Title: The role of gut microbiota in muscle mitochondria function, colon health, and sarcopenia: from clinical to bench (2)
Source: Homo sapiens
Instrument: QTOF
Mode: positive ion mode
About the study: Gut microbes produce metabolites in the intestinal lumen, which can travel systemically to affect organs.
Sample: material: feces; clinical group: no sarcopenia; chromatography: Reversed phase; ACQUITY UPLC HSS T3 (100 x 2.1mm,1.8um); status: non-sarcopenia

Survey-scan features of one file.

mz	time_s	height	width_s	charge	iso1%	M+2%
159.1	163	3.1e3	3	-	-	-
128.1	163	2.7e3	3	-	-	-
223.1	163	2.9e4	2	1	9	-
223.1	164	1.1e4	1	-	-	-
99.0	165	3.5e4	10	-	-	-
245.2	165	5.4e3	2	1	11	-
210.1	166	5.6e3	2	-	-	-
114.1	166	3.6e3	3	-	-	-
99.0	166	3.5e4	1	-	-	-
259.2	167	3.2e3	3	1	14	-
281.1	167	2.5e3	3	-	-	-
249.1	168	4.7e3	3	1	12	-
276.2	169	3.8e4	3	1	9	1
310.1	169	2.2e3	3	1	22	16
256.2	170	3.6e3	4	1	13	-
221.2	172	1.2e4	3	-	-	-
349.2	173	1.1e4	1	1	20	-
344.2	173	2.1e4	2	1	10	-
327.2	173	4.3e3	3	1	14	-
365.2	173	1.9e3	3	-	-	-
234.1	175	3.0e3	2	1	16	-
144.1	175	2.3e3	2	-	-	-
303.1	175	2.3e3	3	-	-	-
234.1	176	5.5e3	2	1	9	-
217.1	176	2.6e3	3	-	-	-
256.1	176	2.6e3	3	-	-	-
922.0	176	1.4e5	40	-	-	-
99.0	176	2.8e4	4	-	-	-
191.2	177	2.1e3	5	-	-	-
162.1	177	2.5e4	3	1	7	-
208.1	177	1.3e4	3	1	5	7
230.0	177	1.3e4	3	1	7	-
190.0	177	2.4e3	3	-	-	-
246.0	177	1.9e3	3	-	-	-
266.2	178	4.3e3	3	1	16	-
245.2	179	2.1e3	2	-	-	-
99.0	180	2.8e4	7	-	-	-
269.1	180	2.2e3	2	-	-	-
433.2	181	2.9e3	2	-	-	-
428.2	181	2.2e3	3	-	-	-
225.1	182	5.5e3	2	1	11	13
110.1	182	1.2e4	3	1	6	-
185.1	182	2.5e3	4	-	-	-
82.1	182	2.0e3	3	-	-	-
229.1	184	4.7e3	3	-	-	-
291.2	184	2.0e3	2	-	-	-
244.1	184	2.1e3	3	-	-	-
388.3	185	2.0e4	2	1	11	-
393.2	185	1.0e4	3	1	12	-
231.1	185	4.4e3	3	1	16	-
158.1	185	2.2e3	3	-	-	-
291.2	186	9.5e3	2	1	8	-
291.7	186	2.7e3	4	-	-	-
276.2	187	1.7e4	4	1	6	-
276.7	187	5.1e3	4	-	-	-
99.0	188	3.0e4	2	1	7	-
306.2	188	2.2e3	2	-	-	-
157.0	188	2.1e3	60	-	-	-
215.2	189	7.6e3	3	-	-	-
237.2	189	2.4e3	3	-	-	-
99.0	190	2.9e4	1	1	8	-
244.1	190	3.1e3	3	1	15	-
99.0	191	2.9e4	4	-	-	-
252.1	191	7.1e3	3	1	13	-
477.2	191	6.8e3	3	1	18	-
472.3	191	6.3e3	3	1	18	-
274.1	191	3.0e3	3	1	13	-
340.3	193	5.9e3	3	1	19	-
362.2	193	2.8e3	3	1	24	-
158.1	194	2.0e3	3	-	-	-
215.2	195	4.2e4	3	1	8	-
432.3	195	2.7e4	2	1	12	2
237.2	195	1.3e4	3	1	9	-
437.2	195	1.1e4	2	1	15	-
145.1	195	4.4e3	3	-	-	-
283.1	195	2.9e3	3	1	15	-
235.2	199	8.0e5	5	1	13	-
86.1	199	3.7e4	5	1	4	-
257.2	199	2.9e3	4	-	-	-
99.0	200	2.4e4	2	-	-	-
516.3	200	1.3e4	3	1	16	3
521.3	200	1.2e4	3	1	16	3
393.2	202	3.3e3	3	1	16	-
476.3	203	4.1e4	2	1	13	2
481.3	203	1.6e4	2	1	13	-
497.2	203	2.1e3	3	1	20	-
323.1	207	3.3e3	3	1	16	-
560.3	208	2.6e4	2	1	17	3
565.3	208	1.5e4	2	1	18	3
495.3	209	9.0e3	4	1	23	4
520.3	211	5.5e4	2	1	13	2
525.3	211	1.5e4	2	1	16	-
541.3	211	2.5e3	2	-	-	-
146.1	212	1.5e4	3	1	8	-
267.1	212	6.8e3	2	1	13	8
214.0	212	5.7e3	3	1	10	-
192.1	212	5.3e3	3	1	10	-
230.0	212	2.2e3	3	-	-	-
174.1	212	1.9e3	3	-	-	-
351.2	212	3.2e3	4	1	23	-
